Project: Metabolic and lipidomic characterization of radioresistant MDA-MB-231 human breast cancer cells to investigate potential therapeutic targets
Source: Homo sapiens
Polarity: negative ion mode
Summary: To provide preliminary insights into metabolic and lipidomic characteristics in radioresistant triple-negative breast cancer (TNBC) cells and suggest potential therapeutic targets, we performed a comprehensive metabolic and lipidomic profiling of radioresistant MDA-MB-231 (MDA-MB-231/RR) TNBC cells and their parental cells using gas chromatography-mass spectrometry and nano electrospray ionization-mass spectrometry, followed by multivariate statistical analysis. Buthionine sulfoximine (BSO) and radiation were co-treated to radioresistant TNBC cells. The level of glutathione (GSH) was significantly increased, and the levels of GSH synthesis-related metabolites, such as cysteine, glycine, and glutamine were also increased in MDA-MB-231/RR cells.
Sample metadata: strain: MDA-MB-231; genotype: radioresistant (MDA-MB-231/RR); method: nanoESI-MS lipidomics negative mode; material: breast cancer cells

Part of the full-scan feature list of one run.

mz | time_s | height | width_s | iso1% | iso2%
1013.5 | 84 | 3.1e3 | 4 | - | -
582.7 | 84 | 6.9e3 | 2 | - | -
560.7 | 84 | 5.9e3 | 2 | - | -
763.5 | 84 | 3.5e3 | 2 | - | -
1030.4 | 84 | 3.2e3 | 18 | - | -
721.8 | 84 | 3.0e3 | 2 | - | -
1085.9 | 84 | 2.9e3 | 2 | - | -
590.1 | 84 | 6.0e3 | 9 | 56 | -
805.4 | 84 | 4.8e3 | 3 | - | -
615.0 | 84 | 4.2e3 | 7 | - | -
626.3 | 84 | 3.8e3 | 3 | - | -
762.3 | 84 | 3.7e3 | 10 | - | -
539.0 | 84 | 6.3e3 | 10 | - | -
575.8 | 84 | 5.1e3 | 3 | - | -
1086.8 | 84 | 3.4e3 | 14 | - | -
1012.8 | 84 | 3.1e3 | 6 | - | -
595.2 | 84 | 6.2e3 | 8 | - | -
509.0 | 84 | 4.7e3 | 13 | - | -
615.0 | 84 | 4.1e3 | 9 | - | -
844.4 | 84 | 3.9e3 | 4 | - | -
832.2 | 84 | 3.9e3 | 12 | - | -
630.4 | 84 | 3.8e3 | 3 | - | -
774.6 | 84 | 3.5e3 | 6 | - | -
1042.4 | 84 | 3.5e3 | 4 | - | -
639.5 | 84 | 3.4e3 | 3 | - | -
578.8 | 84 | 3.2e3 | 1 | - | -
592.3 | 85 | 6.3e3 | 1 | - | -
633.1 | 85 | 4.4e3 | 6 | - | -
511.2 | 85 | 3.7e3 | 5 | - | -
1038.7 | 85 | 3.5e3 | 15 | - | -
1079.7 | 85 | 3.3e3 | 3 | - | -
628.2 | 85 | 3.0e3 | 9 | - | -
536.2 | 85 | 6.6e3 | 3 | - | -
550.0 | 85 | 5.1e3 | 4 | - | -
1068.8 | 85 | 4.6e3 | 2 | - | -
766.5 | 85 | 4.1e3 | 2 | - | -
1086.5 | 85 | 3.8e3 | 8 | - | -
1042.1 | 85 | 3.6e3 | 20 | - | -
1038.6 | 85 | 3.4e3 | 5 | - | -
622.1 | 85 | 3.3e3 | 6 | - | -
1059.0 | 85 | 3.2e3 | 4 | 90 | -
819.7 | 85 | 3.2e3 | 1 | 60 | -
785.1 | 85 | 7.4e3 | 2 | - | -
535.9 | 85 | 7.0e3 | 4 | - | -
886.6 | 85 | 6.3e3 | 5 | - | -
835.8 | 85 | 4.5e3 | 2 | - | -
511.1 | 85 | 4.1e3 | 4 | - | -
599.6 | 85 | 3.6e3 | 1 | - | -
792.3 | 85 | 2.9e3 | 6 | - | -
508.6 | 85 | 2.9e3 | 4 | - | -
610.4 | 85 | 7.3e3 | 1 | - | -
578.2 | 85 | 6.9e3 | 5 | - | -
557.0 | 85 | 5.0e3 | 10 | - | -
600.0 | 85 | 4.3e3 | 6 | - | -
640.1 | 85 | 4.3e3 | 10 | - | -
757.7 | 85 | 4.0e3 | 9 | - | -
883.6 | 85 | 3.3e3 | 5 | - | -
643.1 | 85 | 3.2e3 | 6 | 66 | -
847.5 | 85 | 3.1e3 | 1 | - | -
638.3 | 85 | 3.0e3 | 3 | - | -
818.5 | 85 | 7.2e3 | 5 | - | -
887.6 | 85 | 6.2e3 | 4 | - | -
580.2 | 85 | 5.8e3 | 5 | - | -
606.2 | 85 | 5.5e3 | 3 | - | -
719.5 | 85 | 4.9e3 | 4 | - | -
1040.4 | 85 | 4.1e3 | 9 | - | -
642.0 | 85 | 4.0e3 | 9 | - | -
833.3 | 85 | 3.9e3 | 10 | - | -
861.7 | 85 | 3.7e3 | 2 | - | -
776.5 | 85 | 3.5e3 | 6 | - | -
630.6 | 85 | 3.5e3 | 5 | - | -
656.3 | 85 | 3.3e3 | 8 | - | -
627.9 | 85 | 3.0e3 | 5 | - | -
835.5 | 85 | 5.4e3 | 6 | 79 | -
1067.9 | 85 | 4.6e3 | 11 | - | -
783.6 | 85 | 4.1e3 | 7 | - | -
633.7 | 85 | 3.4e3 | 3 | - | -
693.5 | 85 | 3.1e3 | 5 | - | -
605.2 | 85 | 3.0e3 | 3 | - | -
1063.8 | 85 | 4.1e3 | 4 | 83 | -
634.5 | 85 | 4.1e3 | 18 | - | -
540.3 | 85 | 4.0e3 | 3 | - | -
510.7 | 85 | 3.5e3 | 4 | - | -
758.9 | 85 | 3.5e3 | 2 | - | -
1089.5 | 85 | 3.0e3 | 2 | - | -
863.6 | 85 | 5.5e3 | 3 | - | -
560.5 | 85 | 5.4e3 | 2 | - | -
539.2 | 85 | 5.2e3 | 2 | - | -
784.3 | 85 | 3.9e3 | 3 | - | -
837.4 | 85 | 3.8e3 | 12 | - | -
816.2 | 85 | 3.5e3 | 6 | - | -
831.3 | 85 | 3.1e3 | 1 | - | -
583.8 | 86 | 6.5e3 | 1 | - | -
607.8 | 86 | 6.3e3 | 6 | - | -
539.0 | 86 | 5.8e3 | 7 | - | -
721.6 | 86 | 4.1e3 | 6 | - | -
1039.4 | 86 | 3.3e3 | 4 | - | -
612.3 | 86 | 7.1e3 | 19 | - | -
595.1 | 86 | 6.6e3 | 5 | - | -
592.1 | 86 | 5.2e3 | 5 | - | -
